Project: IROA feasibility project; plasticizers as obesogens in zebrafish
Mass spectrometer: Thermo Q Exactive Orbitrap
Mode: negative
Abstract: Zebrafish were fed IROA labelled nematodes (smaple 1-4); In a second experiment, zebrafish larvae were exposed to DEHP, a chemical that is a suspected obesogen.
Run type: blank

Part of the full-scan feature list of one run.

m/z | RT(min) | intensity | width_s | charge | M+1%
116.928 | 0.06 | 1.3e6 | 1 | 1 | 11
165.041 | 0.06 | 7.9e4 | 1 | - | -
93.020 | 0.06 | 7.3e4 | 1 | - | -
211.940 | 0.06 | 4.6e4 | 1 | - | -
163.929 | 0.06 | 1.1e5 | 1 | - | -
212.916 | 0.06 | 5.5e4 | 1 | - | -
141.934 | 0.06 | 5.5e4 | 1 | - | -
123.902 | 0.06 | 5.3e4 | 1 | - | -
156.934 | 0.06 | 4.5e4 | 1 | - | -
190.928 | 0.06 | 1.2e7 | 1 | 1 | 4
146.939 | 0.06 | 8.7e6 | 2 | 1 | 1
180.900 | 0.06 | 2.6e6 | 1 | 1 | 4
170.871 | 0.06 | 1.2e6 | 1 | - | -
326.829 | 0.06 | 8.5e5 | 2 | 1 | 15
189.931 | 0.06 | 8.4e5 | 1 | - | -
188.933 | 0.06 | 7.9e5 | 1 | - | -
172.868 | 0.06 | 7.3e5 | 1 | - | -
112.985 | 0.06 | 7.1e5 | 1 | - | -
258.916 | 0.06 | 6.6e5 | 1 | 1 | 6
160.842 | 0.06 | 6.3e5 | 1 | - | -
162.839 | 0.06 | 6.1e5 | 1 | - | -
145.942 | 0.06 | 5.8e5 | 1 | - | -
136.910 | 0.06 | 5.5e5 | 3 | - | -
144.943 | 0.06 | 5.5e5 | 1 | 1 | 2
154.974 | 0.06 | 4.2e5 | 1 | - | -
180.974 | 0.06 | 4.0e5 | 1 | - | -
240.911 | 0.06 | 3.8e5 | 1 | 1 | 8
126.881 | 0.06 | 2.8e5 | 1 | - | -
316.801 | 0.06 | 2.8e5 | 1 | 1 | 14
138.907 | 0.06 | 2.4e5 | 1 | - | -
197.890 | 0.06 | 1.9e5 | 1 | 1 | 9
164.836 | 0.06 | 1.8e5 | 1 | - | -
148.919 | 0.06 | 1.8e5 | 1 | - | -
207.918 | 0.06 | 1.8e5 | 1 | - | -
128.975 | 0.06 | 1.8e5 | 1 | - | -
128.878 | 0.06 | 1.7e5 | 1 | - | -
178.904 | 0.06 | 1.6e5 | 1 | - | -
325.834 | 0.06 | 1.5e5 | 1 | - | -
404.845 | 0.06 | 1.4e5 | 1 | - | -
326.904 | 0.06 | 1.2e5 | 1 | - | -
147.939 | 0.06 | 1.2e5 | 1 | - | -
194.924 | 0.06 | 1.2e5 | 1 | - | -
324.835 | 0.06 | 1.1e5 | 2 | - | -
179.903 | 0.06 | 1.1e5 | 1 | - | -
164.928 | 0.06 | 1.0e5 | 1 | - | -
248.888 | 0.06 | 9.5e4 | 1 | - | -
92.919 | 0.06 | 9.2e4 | 3 | - | -
472.835 | 0.06 | 9.1e4 | 1 | - | -
153.900 | 0.06 | 8.9e4 | 1 | - | -
340.855 | 0.06 | 8.0e4 | 1 | - | -
168.875 | 0.06 | 7.7e4 | 1 | - | -
257.919 | 0.06 | 7.0e4 | 1 | - | -
186.932 | 0.06 | 6.6e4 | 1 | - | -
203.938 | 0.06 | 5.9e4 | 2 | - | -
472.762 | 0.06 | 5.8e4 | 1 | - | -
194.906 | 0.06 | 4.7e4 | 1 | - | -
315.804 | 0.06 | 4.4e4 | 1 | - | -
230.882 | 0.06 | 4.4e4 | 1 | - | -
306.773 | 0.06 | 4.2e4 | 5 | - | -
336.859 | 0.07 | 3.0e6 | 1 | 1 | 11
308.863 | 0.07 | 2.3e6 | 2 | 1 | 8
174.956 | 0.07 | 9.6e5 | 1 | - | -
408.787 | 0.07 | 9.4e5 | 2 | 1 | 13
102.948 | 0.07 | 8.6e5 | 2 | 1 | 3
335.861 | 0.07 | 5.5e5 | 1 | - | -
334.863 | 0.07 | 4.5e5 | 1 | - | -
262.858 | 0.07 | 3.8e5 | 2 | - | -
482.791 | 0.07 | 3.4e5 | 1 | 1 | 20
320.887 | 0.07 | 3.0e5 | 1 | - | -
306.868 | 0.07 | 2.8e5 | 2 | - | -
476.775 | 0.07 | 2.2e5 | 1 | 1 | 13
307.868 | 0.07 | 1.6e5 | 1 | - | -
481.792 | 0.07 | 1.3e5 | 1 | - | -
376.850 | 0.07 | 1.2e5 | 1 | 1 | 16
407.792 | 0.07 | 1.1e5 | 1 | - | -
552.728 | 0.07 | 1.0e5 | 2 | - | -
386.841 | 0.07 | 9.3e4 | 2 | - | -
553.725 | 0.07 | 9.2e4 | 1 | - | -
252.829 | 0.07 | 7.4e4 | 3 | - | -
264.873 | 0.07 | 7.4e4 | 2 | - | -
628.719 | 0.07 | 7.2e4 | 1 | - | -
480.796 | 0.07 | 7.2e4 | 1 | - | -
340.834 | 0.07 | 7.2e4 | 3 | - | -
622.707 | 0.07 | 5.9e4 | 2 | - | -
312.860 | 0.07 | 5.6e4 | 3 | - | -
100.953 | 0.07 | 5.4e4 | 2 | - | -
292.870 | 0.07 | 5.2e4 | 2 | - | -
456.792 | 0.07 | 4.9e4 | 1 | - | -
486.761 | 0.07 | 4.3e4 | 1 | - | -
612.746 | 0.07 | 4.2e4 | 1 | - | -
143.939 | 0.07 | 4.9e5 | 3 | - | -
554.721 | 0.07 | 4.1e5 | 2 | 1 | 20
196.894 | 0.07 | 2.9e5 | 2 | - | -
333.859 | 0.07 | 2.0e5 | 2 | - | -
406.792 | 0.07 | 1.6e5 | 2 | - | -
280.868 | 0.07 | 1.4e5 | 2 | - | -
342.824 | 0.07 | 1.0e5 | 1 | - | -
185.933 | 0.07 | 5.8e4 | 3 | - | -
193.895 | 0.07 | 5.3e4 | 2 | - | -
672.657 | 0.07 | 4.4e4 | 1 | - | -
